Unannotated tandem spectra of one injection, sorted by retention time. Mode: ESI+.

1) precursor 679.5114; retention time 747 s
{"mz": [452.2898,643.3515,435.2147,336.1708,562.2727,436.2880,326.2602,453.3117,209.2092,337.1422,644.3820,210.1189,226.1857,563.3184,569.5173,561.3881,437.3631,552.4719,309.2069,417.3538,327.3298,434.2932,335.2816,535.3323,454.2767,534.3749,471.2798,418.4193],
 "ab": [1.00,0.70,0.67,0.52,0.51,0.51,0.43,0.40,0.35,0.33,0.32,0.26,0.22,0.16,0.12,0.11,0.10,0.08,0.08,0.07,0.07,0.07,0.07,0.07,0.07,0.06,0.05,0.05]}

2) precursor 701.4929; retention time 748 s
{"mz": [683.4599,665.4561,657.5032,457.3704,666.3901,591.4326,658.5070,684.4271,574.3505,639.4521,475.3246,532.3710,659.4190,431.3767,656.4911,474.3113,419.2430,640.4149,541.3976,592.4497,655.5306,558.3289,420.2930,641.3868,348.3235,518.3107,617.3994,575.4145],
 "ab": [1.00,0.50,0.38,0.28,0.27,0.22,0.19,0.18,0.16,0.14,0.10,0.09,0.09,0.08,0.08,0.08,0.07,0.07,0.07,0.07,0.06,0.06,0.06,0.05,0.05,0.05,0.05,0.04]}

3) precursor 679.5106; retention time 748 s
{"mz": [452.3220,643.3710,436.3134,435.2316,336.1866,562.2896,326.2715,453.3430,209.1321,337.1617,644.4794,210.1870,226.1602,563.3395,561.4305,569.5351,437.2102,309.2354,327.3040,417.2789,535.3492,552.3847,434.3705,454.3825,335.2711,227.1859,228.1464,534.4454],
 "ab": [1.00,0.78,0.58,0.56,0.49,0.46,0.36,0.36,0.35,0.29,0.29,0.26,0.18,0.15,0.13,0.12,0.10,0.09,0.09,0.09,0.08,0.08,0.08,0.08,0.06,0.06,0.05,0.05]}

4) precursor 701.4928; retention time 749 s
{"mz": [683.4854,665.4561,657.4662,666.4489,658.4423,591.3492,457.3415,684.4864,474.3007,639.4466,640.5579,574.4677,475.3131,573.5124,655.4838,659.4929,518.2575,617.4297,431.2712,656.4450,558.4181,641.3433,557.4609,681.3634,667.4699,592.5311,532.3483,541.3904],
 "ab": [1.00,0.48,0.42,0.25,0.21,0.17,0.13,0.12,0.11,0.10,0.09,0.09,0.08,0.08,0.08,0.08,0.07,0.06,0.06,0.06,0.05,0.05,0.05,0.05,0.04,0.04,0.04,0.04]}

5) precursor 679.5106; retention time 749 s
{"mz": [452.3224,643.3640,435.2713,562.3122,336.2167,436.2825,453.3513,326.2413,644.4460,337.1561,210.1224,209.2111,563.4215,226.1726,309.2587,437.2405,327.2883,561.3533,335.2202,632.7105,544.3491,552.4088,569.4813,434.3569,535.3519,454.3486,417.4290,617.5135],
 "ab": [1.00,0.78,0.77,0.62,0.54,0.53,0.52,0.45,0.41,0.36,0.34,0.32,0.23,0.18,0.15,0.13,0.10,0.09,0.08,0.08,0.08,0.08,0.08,0.07,0.07,0.07,0.07,0.06]}

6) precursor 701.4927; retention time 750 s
{"mz": [683.4234,665.4725,657.4598,457.2875,591.4155,666.3447,658.5541,684.4381,655.3247,574.4067,639.4220,475.2729,592.4838,617.4084,518.4286,501.4337,656.6212,474.2561,659.5355,458.4375,573.3514,532.3506,431.4073,560.3531,600.3535,640.4792,558.3833,601.4166],
 "ab": [1.00,0.44,0.37,0.22,0.19,0.17,0.17,0.17,0.11,0.10,0.10,0.09,0.07,0.07,0.07,0.07,0.06,0.06,0.06,0.06,0.05,0.05,0.05,0.05,0.05,0.04,0.04,0.04]}

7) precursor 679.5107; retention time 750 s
{"mz": [452.3764,435.2669,643.3856,336.1815,562.3138,436.2081,326.2568,453.3365,209.1460,210.1227,337.2027,644.3906,226.1729,563.2899,437.2491,561.4498,632.6376,535.4714,417.3836,552.3748,569.5076,434.2834,454.3472,228.2000,633.6118,335.0952,327.2574,551.5000],
 "ab": [1.00,0.81,0.69,0.63,0.61,0.54,0.49,0.46,0.35,0.30,0.29,0.23,0.22,0.19,0.15,0.11,0.10,0.10,0.09,0.08,0.06,0.06,0.06,0.06,0.06,0.05,0.05,0.05]}

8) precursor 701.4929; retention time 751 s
{"mz": [683.4916,665.3505,657.4318,666.4105,591.4022,684.3781,574.5436,658.5552,640.3932,457.2207,475.4192,592.3364,655.4827,639.4886,501.2684,656.2891,573.4817,617.4515,474.4041,659.3630,654.7045,532.5823,656.9277,431.3463,653.7139,458.5195,602.3979,518.5078],
 "ab": [1.00,0.62,0.45,0.33,0.30,0.22,0.21,0.19,0.17,0.15,0.13,0.12,0.11,0.11,0.10,0.10,0.10,0.09,0.09,0.08,0.08,0.07,0.07,0.07,0.06,0.06,0.06,0.06]}

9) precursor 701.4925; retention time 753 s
{"mz": [683.5198,665.3903,657.3989,591.4904,658.4010,684.4512,682.9776,457.2946,666.5242,475.4363,639.4962,474.3745,558.3073,655.6529,592.4654,501.2129,654.8814,573.4389,656.5697,476.2999,640.5010,600.4529,660.3597,574.4721,617.6379,419.2534,641.4174,458.2280],
 "ab": [1.00,0.54,0.50,0.31,0.21,0.20,0.19,0.16,0.13,0.12,0.12,0.11,0.10,0.10,0.10,0.10,0.10,0.09,0.09,0.08,0.07,0.07,0.07,0.07,0.06,0.06,0.06,0.06]}

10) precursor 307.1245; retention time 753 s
{"mz": [277.0273,185.0318,182.9789,263.1044,278.1051,262.0659,186.0593,196.9905,275.0480,184.0150,200.9627,263.9941,266.8069,276.1754,265.9232,260.9208,264.9745],
 "ab": [1.00,0.95,0.44,0.25,0.23,0.22,0.10,0.10,0.08,0.08,0.03,0.03,0.03,0.03,0.03,0.02,0.02]}

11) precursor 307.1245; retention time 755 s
{"mz": [307.1251,277.1209,185.0760,183.0341,278.0278,262.1058,263.0621,197.0007,186.0517,275.0867,183.9002,264.1129,201.1218,152.0010,139.0460,265.9414],
 "ab": [1.00,0.56,0.50,0.22,0.13,0.10,0.08,0.05,0.05,0.04,0.03,0.02,0.02,0.01,0.01,0.01]}

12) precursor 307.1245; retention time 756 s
{"mz": [277.0622,185.0139,182.9940,262.0295,278.0512,263.0850,186.0567,275.0744,197.0139,184.0640,264.0496,91.1078,152.0498,201.2003],
 "ab": [1.00,0.84,0.38,0.23,0.20,0.20,0.10,0.08,0.06,0.06,0.05,0.03,0.03,0.02]}

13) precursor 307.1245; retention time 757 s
{"mz": [277.1198,185.0053,183.0125,263.0588,278.0453,262.0829,185.9860,197.0185,275.0793,184.0328,152.0942,264.2121],
 "ab": [1.00,0.84,0.36,0.19,0.17,0.16,0.08,0.07,0.06,0.05,0.02,0.02]}

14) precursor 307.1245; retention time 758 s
{"mz": [277.0679,184.9975,182.9903,263.1047,278.1285,262.0478,186.0483,275.0410,265.8594,197.0376,264.8401,183.9588,264.0579,260.8802,201.1209,152.0216],
 "ab": [1.00,0.83,0.34,0.19,0.19,0.18,0.10,0.09,0.07,0.07,0.06,0.04,0.03,0.03,0.03,0.02]}

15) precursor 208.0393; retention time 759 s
{"mz": [166.8725,160.9945,127.1420,165.9304,151.1416,133.0807,89.0996,145.0756,162.1286,165.1139,147.0149,163.0695,152.1802,149.1699,178.9070,164.0423,167.9057,146.0874,137.1561],
 "ab": [1.00,0.58,0.55,0.42,0.34,0.34,0.24,0.10,0.09,0.08,0.07,0.06,0.06,0.05,0.05,0.04,0.04,0.03,0.03]}

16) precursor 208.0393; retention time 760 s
{"mz": [166.8328,160.9908,166.0401,127.1532,151.0833,89.1029,133.1371,145.1551,164.9673,163.0336,135.1726,146.9503,174.0472,180.2048,179.0281,162.1521,149.1207,124.8859],
 "ab": [1.00,0.52,0.52,0.51,0.34,0.22,0.22,0.10,0.08,0.07,0.05,0.04,0.04,0.04,0.03,0.03,0.03,0.02]}

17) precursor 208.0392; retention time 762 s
{"mz": [166.8535,160.9643,166.0149,151.0783,133.0850,163.0029,161.8890,178.9445,164.8353,152.0952,100.0253,186.1840,83.0930,184.8157,95.0993,167.9100],
 "ab": [1.00,0.65,0.47,0.27,0.18,0.07,0.07,0.05,0.04,0.04,0.03,0.02,0.02,0.02,0.02,0.02]}

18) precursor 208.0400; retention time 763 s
{"mz": [166.9006,127.1266,161.0074,151.0116,166.0006,89.0957,133.0175,162.9224,165.0159,177.9604,180.2271,162.0292,152.0876,73.0440,164.1351,119.1577,147.1140],
 "ab": [1.00,0.60,0.56,0.32,0.31,0.23,0.17,0.13,0.09,0.07,0.05,0.04,0.04,0.03,0.02,0.02,0.02]}

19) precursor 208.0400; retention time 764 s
{"mz": [166.8214,161.1157,127.1058,151.0793,166.0498,89.0925,133.1111,162.9478,145.0542,161.9928,73.1070,164.0185,165.1165,147.1006,169.2053,183.9560,178.1721,179.8575,119.0448,176.0198,136.0859],
 "ab": [1.00,0.53,0.49,0.41,0.35,0.23,0.13,0.11,0.10,0.09,0.08,0.07,0.06,0.04,0.03,0.03,0.03,0.03,0.03,0.02,0.02]}

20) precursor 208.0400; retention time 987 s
{"mz": [166.8652,166.0108,161.0580,127.1414,151.1018,165.1325,161.9796,181.2041,163.0424,175.0951,146.9919,179.1244,145.0819,167.8392,175.9620,121.0643,143.1260],
 "ab": [1.00,0.73,0.34,0.33,0.13,0.09,0.06,0.05,0.05,0.04,0.04,0.04,0.03,0.03,0.03,0.02,0.02]}

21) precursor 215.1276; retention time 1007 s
{"mz": [111.0642,129.0114,179.0938,101.0813,146.9504,83.0527,172.8584,151.1198,161.1051],
 "ab": [1.00,0.92,0.17,0.17,0.13,0.07,0.04,0.03,0.02]}

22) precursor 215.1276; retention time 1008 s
{"mz": [111.0670,128.9908,101.0664,179.0565,146.9625,69.0777,83.0626,172.8993,151.0335],
 "ab": [1.00,0.92,0.17,0.15,0.12,0.09,0.06,0.04,0.03]}

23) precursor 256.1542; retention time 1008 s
{"mz": [214.9127,193.9642,213.9171,190.9827,215.9639,199.2237,204.9382,178.0427,219.2210,211.0554,197.1642,209.1166,175.1747,195.0364,213.0191,203.0687,192.1420,226.8468,162.9632,220.1604,130.1734,167.1327,192.8994,187.1403,109.1250,93.0519,184.9735,171.8714],
 "ab": [1.00,0.54,0.30,0.17,0.15,0.14,0.13,0.12,0.12,0.12,0.10,0.10,0.09,0.09,0.09,0.08,0.07,0.07,0.07,0.07,0.06,0.06,0.06,0.06,0.06,0.06,0.05,0.05]}

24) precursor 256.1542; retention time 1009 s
{"mz": [215.0321,193.9756,214.0522,191.0828,209.1034,226.2581,179.0641,212.8270,197.0262,200.2400,199.1871,211.2199,186.0128,185.0484,195.1297,171.1716,176.9609,134.0820,220.1774,175.1174,148.9215,205.7706,119.0672,216.0841,147.1485,226.9537,193.0595,180.0417],
 "ab": [1.00,0.75,0.46,0.26,0.22,0.20,0.19,0.19,0.18,0.18,0.17,0.17,0.16,0.15,0.15,0.15,0.13,0.13,0.11,0.10,0.09,0.08,0.07,0.07,0.07,0.07,0.06,0.06]}

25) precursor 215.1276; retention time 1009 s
{"mz": [111.0712,129.0027,101.0749,179.0709,146.9218,69.0951,172.8660,151.0610,133.1130],
 "ab": [1.00,0.89,0.18,0.15,0.11,0.10,0.04,0.03,0.03]}

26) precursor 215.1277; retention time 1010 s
{"mz": [111.0539,129.0542,101.0789,179.0630,146.9838,69.0731,83.1014,172.8965,151.1193,173.9828],
 "ab": [1.00,0.87,0.18,0.16,0.12,0.10,0.06,0.05,0.04,0.02]}

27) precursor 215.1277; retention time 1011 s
{"mz": [111.0715,129.0247,101.1095,179.0986,147.0024,83.0886,172.9405,151.0981,161.1611],
 "ab": [1.00,0.93,0.18,0.17,0.13,0.07,0.05,0.04,0.02]}

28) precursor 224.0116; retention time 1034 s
{"mz": [182.9502,149.0068,181.9228,166.9930,163.0931,177.1204,150.0557,183.8051,200.7799],
 "ab": [1.00,0.34,0.12,0.08,0.07,0.07,0.04,0.03,0.03]}

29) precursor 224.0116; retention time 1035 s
{"mz": [182.9086,149.0418,182.0391,163.0939,167.0067,177.0614,150.1132,178.9868],
 "ab": [1.00,0.56,0.13,0.11,0.08,0.06,0.04,0.03]}

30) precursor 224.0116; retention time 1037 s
{"mz": [182.8946,149.0617,166.9529,163.0253,181.9996,177.1248,150.0657,179.9741,164.0596],
 "ab": [1.00,0.75,0.15,0.12,0.08,0.08,0.07,0.03,0.02]}

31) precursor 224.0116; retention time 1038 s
{"mz": [182.9090,149.0169,167.0511,182.0470,163.1311,150.0497,177.1338,183.9757],
 "ab": [1.00,0.85,0.16,0.14,0.08,0.07,0.05,0.03]}

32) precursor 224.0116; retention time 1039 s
{"mz": [149.0130,182.9745,166.9715,182.0444,150.0142,163.0801,177.0010,167.9826,200.8354],
 "ab": [1.00,0.79,0.14,0.12,0.10,0.06,0.06,0.03,0.02]}

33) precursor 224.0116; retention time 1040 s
{"mz": [149.0160,182.9209,150.0325,181.9958,162.9871,167.0606,181.0900],
 "ab": [1.00,0.58,0.11,0.06,0.05,0.05,0.02]}

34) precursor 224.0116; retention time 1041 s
{"mz": [149.0564,182.9107,150.0032,181.9678,163.1024],
 "ab": [1.00,0.26,0.10,0.02,0.02]}

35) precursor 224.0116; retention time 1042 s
{"mz": [149.0553,182.9161,150.0241],
 "ab": [1.00,0.11,0.10]}

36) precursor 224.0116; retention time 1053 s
{"mz": [148.9933,182.9550,150.0627,182.0071],
 "ab": [1.00,0.20,0.10,0.02]}

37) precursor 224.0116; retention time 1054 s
{"mz": [149.0289,182.9522,149.9608,181.9738],
 "ab": [1.00,0.28,0.10,0.03]}

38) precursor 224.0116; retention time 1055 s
{"mz": [149.0204,182.9008,149.9891,181.9762],
 "ab": [1.00,0.36,0.11,0.03]}

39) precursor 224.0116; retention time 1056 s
{"mz": [148.9995,182.9417,150.0684,181.9598],
 "ab": [1.00,0.41,0.11,0.05]}

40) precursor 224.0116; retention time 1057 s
{"mz": [149.0090,182.9445,149.9653,181.9861],
 "ab": [1.00,0.45,0.11,0.04]}

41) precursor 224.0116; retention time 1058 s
{"mz": [148.9966,182.9707,150.0334,181.9492],
 "ab": [1.00,0.50,0.11,0.06]}

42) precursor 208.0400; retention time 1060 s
{"mz": [165.9626,166.9198,127.0870,161.0005,151.0803,147.0846,163.0577,165.1004,89.0261,178.0847,145.1670,163.9581,174.1624,168.1452,162.0439,152.0749,107.0561,158.0549,186.9183,172.8820,133.1610],
 "ab": [1.00,0.97,0.43,0.39,0.13,0.07,0.05,0.05,0.05,0.04,0.04,0.04,0.03,0.03,0.03,0.03,0.03,0.03,0.02,0.02,0.02]}

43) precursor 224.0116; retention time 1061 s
{"mz": [149.0158,182.9187,149.9889,182.0579,177.1559],
 "ab": [1.00,0.55,0.11,0.07,0.02]}

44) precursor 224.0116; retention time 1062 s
{"mz": [149.0590,182.9750,150.0303,181.9745],
 "ab": [1.00,0.56,0.11,0.03]}

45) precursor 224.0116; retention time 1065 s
{"mz": [149.0220,182.9133,150.1569,182.0076,183.8420,177.1002,200.8617,191.9117],
 "ab": [1.00,0.87,0.13,0.07,0.03,0.03,0.03,0.02]}

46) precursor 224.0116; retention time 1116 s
{"mz": [182.9056,149.0525,182.0306,150.0197,177.0695,183.9514,187.1291],
 "ab": [1.00,0.32,0.10,0.03,0.03,0.02,0.02]}

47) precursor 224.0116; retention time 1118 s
{"mz": [182.9808,149.0812,182.0075,150.0431],
 "ab": [1.00,0.31,0.11,0.02]}

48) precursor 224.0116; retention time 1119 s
{"mz": [182.9067,149.0166,182.0474,187.1622,150.0152,176.9819,180.1467,200.8450],
 "ab": [1.00,0.39,0.16,0.04,0.03,0.03,0.02,0.02]}

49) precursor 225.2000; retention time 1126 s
{"mz": [100.1031,182.9505,143.1043,183.9769,101.1197],
 "ab": [1.00,0.16,0.11,0.06,0.03]}

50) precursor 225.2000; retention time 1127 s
{"mz": [100.1093,182.9512,143.0943,183.8463],
 "ab": [1.00,0.17,0.10,0.06]}

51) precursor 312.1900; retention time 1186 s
{"mz": [237.0331,255.0350,238.1042,209.0839,256.0647],
 "ab": [1.00,0.22,0.14,0.04,0.03]}

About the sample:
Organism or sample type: Thalassiosira pseudonana
MS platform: Thermo Scientific LTQ FT Ultra
This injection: method: reverse phase LC, LTQ FT Ultra, ESI positive; extract: 90:10 water:acetonitrile
Data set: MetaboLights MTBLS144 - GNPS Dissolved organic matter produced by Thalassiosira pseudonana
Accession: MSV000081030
